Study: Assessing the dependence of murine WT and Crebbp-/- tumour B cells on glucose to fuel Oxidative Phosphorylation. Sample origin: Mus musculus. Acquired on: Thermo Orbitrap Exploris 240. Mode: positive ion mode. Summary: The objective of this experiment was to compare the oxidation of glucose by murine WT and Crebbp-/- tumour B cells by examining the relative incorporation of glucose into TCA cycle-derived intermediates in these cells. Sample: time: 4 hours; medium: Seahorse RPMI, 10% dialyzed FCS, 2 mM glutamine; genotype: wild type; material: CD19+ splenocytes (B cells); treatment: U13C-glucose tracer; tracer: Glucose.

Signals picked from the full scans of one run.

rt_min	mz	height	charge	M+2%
1.24	888.597	1.4e5	-	-
1.24	863.564	1.1e5	-	-
1.25	538.520	7.1e5	1	-
1.25	684.203	7.1e5	-	-
1.25	670.468	6.3e5	1	-
1.25	72.815	5.5e5	-	-
1.25	628.552	5.3e5	-	-
1.25	554.176	4.4e5	1	-
1.25	784.513	4.2e5	1	-
1.25	85.395	4.2e5	-	-
1.25	351.243	4.2e5	3	-
1.25	854.570	3.9e5	1	-
1.25	674.464	3.5e5	-	-
1.25	83.170	3.0e5	-	-
1.25	71.038	3.0e5	-	-
1.25	630.568	2.6e5	1	-
1.25	722.512	2.3e5	1	-
1.25	628.197	2.3e5	-	-
1.25	89.954	2.2e5	-	-
1.25	87.511	1.9e5	-	-
1.25	263.684	1.8e5	-	-
1.25	552.197	1.4e5	-	-
1.25	83.281	1.4e5	-	-
1.25	70.812	1.3e5	-	-
1.25	776.233	1.3e5	-	-
1.27	84.397	7.2e5	-	-
1.27	778.576	6.1e5	1	-
1.27	629.555	3.7e5	-	-
1.27	778.539	3.4e5	-	-
1.27	371.101	3.2e5	-	-
1.27	463.131	3.1e5	-	-
1.27	81.619	2.9e5	-	-
1.27	686.201	2.9e5	1	-
1.27	816.591	2.5e5	-	-
1.27	81.507	2.3e5	-	-
1.27	480.157	2.2e5	-	-
1.27	810.682	2.1e5	-	-
1.27	648.629	2.0e5	-	-
1.27	612.164	1.7e5	-	-
1.27	800.560	1.4e5	-	-
